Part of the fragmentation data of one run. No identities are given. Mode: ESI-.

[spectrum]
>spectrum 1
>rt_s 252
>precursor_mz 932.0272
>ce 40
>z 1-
410.994,0.03  387.023,0.02  328.986,0.08  305.025,0.03  246.981,0.09  203.087,1.00  202.976,0.02  202.079,0.98  202.058,0.03  201.072,0.45
148.919,0.02  141.017,0.26  59.014,0.13

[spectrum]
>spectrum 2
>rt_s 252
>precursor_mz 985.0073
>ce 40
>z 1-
739.000,0.02  656.996,0.13  574.994,0.30  492.991,0.27  434.949,0.01  410.988,0.43  352.944,0.01  329.036,0.01  328.985,0.55  328.933,0.01
270.944,0.02  246.981,1.00  219.081,0.01  203.087,0.40  203.052,0.01  202.079,0.40  201.072,0.15  182.989,0.06  164.978,0.03  141.017,0.62
63.889,0.01  59.014,0.27

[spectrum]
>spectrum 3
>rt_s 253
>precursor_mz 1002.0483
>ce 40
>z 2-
635.579,0.02  633.038,0.04  551.033,0.07  469.031,0.06  387.027,0.12  305.024,0.17  223.020,0.14  203.087,1.00  202.079,0.98  202.058,0.01
202.054,0.02  201.071,0.34  144.143,0.02  141.017,0.90  64.037,0.02  59.014,0.36  54.371,0.02

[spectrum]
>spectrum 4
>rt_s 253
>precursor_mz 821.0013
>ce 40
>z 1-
574.993,0.06  492.991,0.19  410.988,0.69  329.035,0.01  328.984,0.44  328.934,0.01  270.943,0.01  246.981,1.00  203.087,0.19  202.079,0.19
201.071,0.08  182.989,0.04  164.978,0.02  141.017,0.58  59.014,0.35

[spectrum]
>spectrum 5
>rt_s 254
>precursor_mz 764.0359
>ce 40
666.474,0.02  607.165,0.02  436.027,0.06  387.025,0.09  354.023,0.14  349.287,0.01  305.023,0.29  272.019,0.09  223.020,0.21  219.081,0.01
203.087,0.47  202.976,0.02  202.079,0.48  201.072,0.19  190.016,0.27  145.967,0.03  141.017,1.00  108.013,0.38  77.094,0.02  64.970,0.03
63.962,0.09  59.014,0.68

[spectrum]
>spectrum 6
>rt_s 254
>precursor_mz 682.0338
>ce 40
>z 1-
602.816,0.01  592.298,0.01  436.022,0.03  387.027,0.03  354.024,0.10  305.024,0.20  272.019,0.08  253.158,0.01  223.020,0.18  203.087,0.42
203.053,0.02  202.977,0.02  202.079,0.42  201.071,0.18  190.037,0.02  190.016,0.34  145.966,0.05  141.017,1.00  129.933,0.01  108.013,0.49
71.089,0.01  64.970,0.03  63.963,0.11  59.014,0.74

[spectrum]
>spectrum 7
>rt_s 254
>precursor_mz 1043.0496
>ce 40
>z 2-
633.038,0.06  551.033,0.13  469.030,0.21  387.027,0.25  305.024,0.17  223.020,0.15  203.087,0.15  202.079,0.13  201.072,0.06  141.017,1.00
59.014,0.29

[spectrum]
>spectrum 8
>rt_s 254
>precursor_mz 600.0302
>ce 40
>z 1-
354.021,0.08  305.023,0.10  272.019,0.10  266.778,0.02  223.020,0.18  203.087,0.50  202.079,0.55  201.071,0.20  190.016,0.44  145.966,0.07
143.137,0.02  141.017,1.00  108.013,0.57  64.970,0.03  63.962,0.12  59.014,0.69

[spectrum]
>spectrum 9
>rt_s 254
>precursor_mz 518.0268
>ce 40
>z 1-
496.867,0.02  354.020,0.03  349.124,0.02  305.025,0.03  272.019,0.07  223.021,0.10  203.087,0.64  202.079,0.58  201.072,0.25  190.016,0.54
145.966,0.08  141.017,1.00  108.013,0.75  64.971,0.05  63.963,0.28  59.014,0.80

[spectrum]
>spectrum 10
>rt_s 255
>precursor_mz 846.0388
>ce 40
648.084,0.03  436.025,0.08  426.733,0.03  387.026,0.18  354.021,0.10  305.024,0.30  272.020,0.05  223.020,0.20  203.087,0.85  202.978,0.03
202.079,0.90  201.072,0.28  190.016,0.19  141.017,1.00  108.013,0.31  91.020,0.02  63.963,0.05  59.014,0.62

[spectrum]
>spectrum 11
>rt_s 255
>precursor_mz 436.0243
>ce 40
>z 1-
272.019,0.05  223.021,0.04  203.087,0.68  203.051,0.03  202.079,0.63  201.072,0.21  190.016,0.70  145.965,0.09  141.017,0.83  108.012,1.00
106.931,0.02  64.970,0.09  63.962,0.34  59.014,0.75

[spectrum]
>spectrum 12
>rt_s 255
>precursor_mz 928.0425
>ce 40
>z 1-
471.375,0.03  469.031,0.05  436.023,0.07  387.027,0.17  354.022,0.09  305.024,0.25  298.907,0.03  270.943,0.05  223.022,0.12  203.087,0.89
202.079,1.00  201.072,0.37  190.015,0.17  188.940,0.04  141.017,0.70  108.013,0.17  59.014,0.39

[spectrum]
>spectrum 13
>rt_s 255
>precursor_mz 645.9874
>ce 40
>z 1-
628.879,0.03  399.984,0.08  317.977,0.20  272.213,0.03  235.974,0.53  235.889,0.03  203.087,1.00  203.030,0.03  202.079,1.00  201.072,0.42
191.984,0.09  141.017,0.35  59.014,0.75

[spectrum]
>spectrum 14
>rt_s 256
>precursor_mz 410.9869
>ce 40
328.985,0.21  246.982,1.00  203.087,0.87  202.079,0.81  202.055,0.02  201.072,0.34  182.989,0.05  141.017,0.75  59.014,0.95

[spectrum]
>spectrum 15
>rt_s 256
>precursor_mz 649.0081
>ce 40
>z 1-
495.738,0.03  387.024,0.05  305.024,0.22  278.081,0.03  238.966,0.03  223.019,0.20  203.087,0.90  202.079,0.88  201.093,0.05  201.071,0.44
141.017,1.00  59.014,0.75

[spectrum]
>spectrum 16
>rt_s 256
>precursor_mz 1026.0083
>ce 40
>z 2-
1741.269,0.04  1613.216,0.04  607.078,0.03  598.953,0.04  516.951,0.04  434.951,0.08  371.710,0.03  352.946,0.12  305.022,0.07  270.944,0.13
253.701,0.03  203.087,0.98  202.079,1.00  201.072,0.40  145.098,0.03  141.017,0.49  112.661,0.03  59.307,0.03  59.014,0.29

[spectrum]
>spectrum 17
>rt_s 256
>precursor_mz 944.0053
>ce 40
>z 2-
1742.730,0.03  911.285,0.03  598.964,0.03  542.185,0.04  516.955,0.04  434.951,0.12  352.947,0.11  305.022,0.07  270.944,0.13  223.020,0.05
203.087,1.00  202.979,0.03  202.079,0.95  201.072,0.45  141.017,0.38  120.597,0.03  59.014,0.29  52.730,0.03  50.484,0.03

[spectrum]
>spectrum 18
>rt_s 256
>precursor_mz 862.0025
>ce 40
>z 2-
1565.871,0.05  1173.966,0.03  953.488,0.04  434.949,0.08  377.592,0.03  354.079,0.03  352.946,0.10  270.942,0.12  246.983,0.04  223.019,0.03
203.087,1.00  203.051,0.04  202.079,0.97  201.071,0.38  192.717,0.03  141.017,0.31  134.309,0.03  122.084,0.03  59.814,0.03  59.014,0.29
57.891,0.03

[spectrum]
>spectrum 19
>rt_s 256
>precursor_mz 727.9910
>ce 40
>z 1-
481.994,0.03  399.979,0.15  391.394,0.03  317.978,0.20  236.000,0.03  235.973,0.43  223.022,0.03  203.087,0.98  202.079,1.00  201.071,0.43
191.985,0.06  141.017,0.33  75.951,0.03  59.014,0.56

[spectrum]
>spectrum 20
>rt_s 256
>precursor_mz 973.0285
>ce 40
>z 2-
1413.456,0.04  1177.759,0.03  490.711,0.04  453.928,0.03  387.025,0.05  386.377,0.03  328.984,0.07  305.021,0.03  277.063,0.03  246.982,0.11
221.697,0.03  203.087,1.00  202.079,0.96  202.056,0.07  201.072,0.39  141.017,0.41  59.014,0.22

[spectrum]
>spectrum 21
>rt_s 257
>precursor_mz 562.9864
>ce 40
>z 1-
519.598,0.03  316.980,0.14  234.976,0.40  203.087,1.00  202.079,0.97  201.072,0.46  188.986,0.03  141.017,0.30  101.004,0.03  59.014,0.64

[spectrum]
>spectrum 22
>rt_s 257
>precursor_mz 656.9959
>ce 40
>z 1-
492.992,0.02  410.988,0.49  329.036,0.02  328.985,0.84  328.933,0.02  324.849,0.01  246.981,1.00  246.956,0.01  203.087,0.34  202.079,0.32
201.071,0.14  182.989,0.04  164.979,0.03  141.017,0.76  86.919,0.01  59.014,0.62

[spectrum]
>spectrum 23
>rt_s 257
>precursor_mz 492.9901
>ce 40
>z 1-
328.984,0.73  328.939,0.02  278.986,0.03  246.982,0.88  239.075,0.03  203.087,1.00  202.079,0.92  201.072,0.46  182.989,0.04  141.017,0.65
59.014,0.80

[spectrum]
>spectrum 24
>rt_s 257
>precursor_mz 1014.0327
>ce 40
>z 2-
717.997,0.03  519.224,0.03  410.993,0.03  387.025,0.04  351.453,0.03  328.985,0.07  305.024,0.05  293.296,0.03  246.982,0.10  229.344,0.03
212.576,0.03  203.087,0.95  202.079,1.00  201.072,0.37  141.017,0.26  89.324,0.03  72.697,0.03  65.521,0.03  59.014,0.09

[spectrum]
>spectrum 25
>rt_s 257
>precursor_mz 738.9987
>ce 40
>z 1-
574.994,0.02  492.991,0.09  411.090,0.01  410.988,0.67  329.036,0.01  328.985,0.53  246.981,1.00  203.087,0.26  202.079,0.21  201.072,0.09
182.989,0.05  164.978,0.02  141.017,0.56  59.014,0.45

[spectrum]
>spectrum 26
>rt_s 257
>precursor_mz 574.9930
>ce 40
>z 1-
551.303,0.02  485.881,0.02  410.989,0.16  328.985,0.94  328.934,0.03  247.014,0.04  246.981,1.00  246.294,0.02  203.087,0.66  203.052,0.02
202.079,0.65  201.072,0.23  182.989,0.06  141.017,0.82  59.014,0.78  51.975,0.02

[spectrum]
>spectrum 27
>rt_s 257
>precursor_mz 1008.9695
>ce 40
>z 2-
777.039,0.03  762.957,0.08  680.962,0.22  598.952,0.15  516.951,0.05  495.599,0.04  434.947,0.28  400.867,0.07  352.946,0.40  270.975,0.04
270.943,0.50  206.952,0.05  203.087,0.98  202.079,1.00  201.072,0.35  188.940,0.12  153.857,0.03  141.017,0.15  114.040,0.03  111.700,0.03
78.974,0.03  66.547,0.03  59.014,0.15

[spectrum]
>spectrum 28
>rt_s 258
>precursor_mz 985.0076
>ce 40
739.001,0.01  700.619,0.01  656.999,0.11  574.994,0.30  492.991,0.28  434.948,0.03  410.988,0.46  352.945,0.02  328.985,0.59  305.023,0.01
270.943,0.04  246.981,1.00  246.954,0.01  203.087,0.42  202.079,0.39  201.071,0.15  200.990,0.01  188.940,0.02  182.989,0.02  164.978,0.03
141.017,0.74  76.896,0.01  61.997,0.01  59.014,0.36

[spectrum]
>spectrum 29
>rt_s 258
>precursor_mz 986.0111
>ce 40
775.491,0.04  575.999,0.08  574.995,0.11  493.994,0.08  492.991,0.11  434.949,0.04  411.992,0.12  410.989,0.18  329.987,0.13  328.985,0.27
270.943,0.04  266.336,0.03  247.986,0.14  246.981,0.56  203.087,1.00  203.053,0.03  202.079,0.98  201.071,0.44  142.021,0.05  141.017,0.49
103.143,0.03  59.014,0.39

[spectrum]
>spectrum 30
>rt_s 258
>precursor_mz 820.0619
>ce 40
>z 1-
656.998,0.01  574.993,0.09  492.991,0.21  434.946,0.01  410.988,0.70  352.947,0.01  329.035,0.02  328.985,0.41  270.943,0.02  246.981,1.00
246.956,0.01  203.087,0.32  202.079,0.29  201.071,0.12  182.989,0.03  164.979,0.03  164.039,0.01  141.017,0.68  59.014,0.44

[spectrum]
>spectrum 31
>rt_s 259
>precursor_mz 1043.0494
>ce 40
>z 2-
715.042,0.01  633.041,0.04  551.034,0.14  469.030,0.20  387.027,0.25  305.024,0.17  304.940,0.01  223.020,0.15  203.087,0.16  202.079,0.15
201.071,0.07  141.017,1.00  59.014,0.30

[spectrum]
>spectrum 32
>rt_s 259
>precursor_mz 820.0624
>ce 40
626.049,0.03  410.989,0.12  387.026,0.06  328.985,0.06  305.022,0.21  246.982,0.14  246.043,0.08  223.020,0.10  203.087,1.00  202.079,0.93
201.071,0.40  164.038,0.19  153.929,0.03  141.017,0.76  139.919,0.03  62.991,0.03  59.014,0.48

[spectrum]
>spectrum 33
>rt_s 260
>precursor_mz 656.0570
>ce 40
518.379,0.03  410.989,0.04  336.685,0.03  328.985,0.06  328.047,0.05  305.023,0.04  302.153,0.03  246.982,0.11  246.042,0.16  223.021,0.05
203.087,1.00  203.052,0.03  202.977,0.04  202.079,0.91  202.057,0.02  201.071,0.48  164.039,0.31  141.017,0.64  114.082,0.03  100.040,0.03
62.991,0.05  60.911,0.03  60.897,0.03  59.014,0.51

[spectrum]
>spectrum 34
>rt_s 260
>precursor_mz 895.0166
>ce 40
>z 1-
469.035,0.04  442.669,0.03  422.958,0.02  387.026,0.14  305.022,0.22  223.021,0.07  203.087,0.87  202.079,1.00  201.071,0.45  161.111,0.03
141.017,0.50  122.141,0.03  59.014,0.32

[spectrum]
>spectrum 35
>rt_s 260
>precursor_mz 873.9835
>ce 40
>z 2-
672.035,0.03  543.255,0.03  540.918,0.04  458.911,0.03  376.906,0.08  291.211,0.03  203.087,1.00  202.978,0.03  202.079,0.93  201.334,0.02
201.072,0.42  176.818,0.02  156.302,0.03  141.017,0.20  103.043,0.03  78.012,0.03  74.000,0.03  65.656,0.03  59.014,0.23

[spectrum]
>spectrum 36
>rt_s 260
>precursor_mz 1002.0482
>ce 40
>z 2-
1747.519,0.04  899.512,0.03  340.369,0.03  305.026,0.04  285.177,0.03  234.432,0.03  223.021,0.04  219.082,0.03  203.087,1.00  202.079,0.93
202.055,0.02  201.072,0.40  147.200,0.02  141.017,0.31  106.846,0.03  101.122,0.03  83.288,0.02  59.014,0.11  53.775,0.02

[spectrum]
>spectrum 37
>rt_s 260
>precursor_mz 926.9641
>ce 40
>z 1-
846.602,0.03  846.386,0.03  680.956,0.06  598.954,0.11  516.949,0.07  489.917,0.03  434.952,0.07  400.869,0.07  352.946,0.23  270.942,0.20
246.982,0.04  244.273,0.03  206.949,0.06  203.087,1.00  202.079,0.92  201.072,0.46  188.940,0.17  141.017,0.15  59.014,0.19

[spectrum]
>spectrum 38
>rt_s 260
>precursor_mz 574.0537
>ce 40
527.904,0.03  336.124,0.03  274.142,0.03  246.982,0.04  246.042,0.20  223.021,0.04  203.087,0.95  203.051,0.03  202.079,1.00  201.072,0.34
201.021,0.03  164.039,0.36  141.017,0.48  62.991,0.07  59.014,0.45

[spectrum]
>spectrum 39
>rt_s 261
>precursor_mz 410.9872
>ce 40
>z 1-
328.986,0.14  320.122,0.03  315.283,0.03  313.222,0.03  246.982,0.81  203.087,0.91  202.079,1.00  201.071,0.34  182.988,0.04  141.017,0.57
59.014,0.78

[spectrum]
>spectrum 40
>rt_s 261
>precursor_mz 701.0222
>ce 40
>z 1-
516.467,0.03  387.027,0.04  373.013,0.05  305.024,0.07  291.009,0.13  223.021,0.08  209.005,0.09  203.087,0.99  202.079,1.00  201.071,0.39
193.000,0.03  171.125,0.03  141.017,0.34  127.001,0.22  59.014,0.26

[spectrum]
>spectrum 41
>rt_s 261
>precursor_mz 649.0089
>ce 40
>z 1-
500.920,0.03  387.023,0.04  305.024,0.30  287.976,0.04  238.972,0.03  223.021,0.19  203.087,1.00  202.079,0.98  201.071,0.41  141.017,0.95
139.843,0.03  59.014,0.79

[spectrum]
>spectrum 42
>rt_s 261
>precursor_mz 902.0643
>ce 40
718.981,0.03  645.524,0.03  586.216,0.03  410.990,0.05  387.026,0.12  328.989,0.06  305.023,0.20  249.826,0.03  246.982,0.13  246.043,0.06
223.021,0.06  203.087,1.00  203.051,0.04  202.079,0.99  201.071,0.40  164.040,0.13  141.017,0.61  107.129,0.03  100.988,0.03  59.014,0.40

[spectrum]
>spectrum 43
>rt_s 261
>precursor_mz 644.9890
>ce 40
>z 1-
569.293,0.03  399.984,0.04  362.680,0.03  317.978,0.13  252.718,0.03  235.974,0.32  203.087,0.94  202.079,1.00  201.071,0.45  191.983,0.03
141.017,0.21  59.014,0.32

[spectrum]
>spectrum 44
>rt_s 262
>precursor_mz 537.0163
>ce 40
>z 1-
291.006,0.04  219.082,0.05  203.087,1.00  202.079,0.97  201.071,0.43  201.050,0.05  157.187,0.03  141.017,0.23  127.002,0.19  59.014,0.19

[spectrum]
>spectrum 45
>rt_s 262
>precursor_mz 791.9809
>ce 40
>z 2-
1211.557,0.03  1164.744,0.04  1104.771,0.03  628.826,0.03  592.037,0.04  591.912,0.03  400.870,0.03  376.908,0.06  203.087,0.99  203.053,0.03
202.079,1.00  201.071,0.39  153.616,0.03  141.017,0.15  129.008,0.03  113.795,0.03  85.371,0.03  78.006,0.03  60.909,0.03  59.014,0.24

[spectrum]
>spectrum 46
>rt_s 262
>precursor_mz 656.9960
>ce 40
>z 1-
410.987,0.48  329.035,0.03  328.984,0.83  328.934,0.02  246.981,1.00  246.955,0.01  246.042,0.02  203.087,0.46  202.979,0.02  202.079,0.44
201.128,0.01  201.071,0.17  182.989,0.03  164.979,0.03  164.039,0.03  142.022,0.02  141.017,0.75  64.986,0.01  59.014,0.62  53.899,0.02

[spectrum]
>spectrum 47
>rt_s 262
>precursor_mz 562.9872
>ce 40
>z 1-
399.980,0.04  317.977,0.14  235.974,0.44  234.977,0.04  203.087,0.93  203.034,0.03  202.079,1.00  201.072,0.35  191.985,0.07  141.017,0.24
81.052,0.03  59.014,0.69

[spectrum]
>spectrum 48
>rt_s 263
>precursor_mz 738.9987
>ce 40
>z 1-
677.919,0.01  574.992,0.02  492.992,0.10  410.987,0.75  332.279,0.01  328.984,0.59  286.932,0.01  246.981,1.00  246.955,0.01  224.025,0.01
203.087,0.46  202.079,0.42  201.071,0.20  182.989,0.04  164.979,0.03  156.098,0.01  142.020,0.03  141.017,0.77  59.014,0.58

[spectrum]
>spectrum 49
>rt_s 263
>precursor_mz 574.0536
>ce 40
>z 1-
410.992,0.14  405.868,0.02  343.338,0.03  328.985,0.81  247.014,0.05  246.981,1.00  203.087,0.89  202.079,0.75  201.072,0.39  182.990,0.05
165.042,0.04  164.979,0.03  164.039,0.06  141.017,0.75  69.996,0.02  65.028,0.02  61.938,0.03  59.014,0.80

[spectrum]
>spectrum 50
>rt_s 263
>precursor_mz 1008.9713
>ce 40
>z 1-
834.208,0.03  812.516,0.03  680.964,0.08  598.955,0.13  516.954,0.05  434.948,0.07  400.870,0.04  352.946,0.22  349.683,0.03  270.942,0.20
246.983,0.03  206.949,0.05  203.087,1.00  202.079,1.00  201.071,0.38  188.940,0.17  141.017,0.14  59.014,0.11

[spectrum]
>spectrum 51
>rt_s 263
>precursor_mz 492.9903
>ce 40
379.060,0.02  328.983,0.37  261.944,0.03  247.044,0.03  246.981,0.49  246.040,0.03  203.087,1.00  203.032,0.03  202.103,0.05  202.079,0.98
201.071,0.41  165.042,0.03  164.039,0.05  151.951,0.03  141.017,0.45  62.991,0.03  59.014,0.52

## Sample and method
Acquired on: Thermo Orbitrap Exploris 120
Run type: pooled QC
This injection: material: Colon; chromatography: HILIC; Atlantis Premier BEH Z-HILIC Column (2.1 × 100 mm, 1.7 μm)
Project: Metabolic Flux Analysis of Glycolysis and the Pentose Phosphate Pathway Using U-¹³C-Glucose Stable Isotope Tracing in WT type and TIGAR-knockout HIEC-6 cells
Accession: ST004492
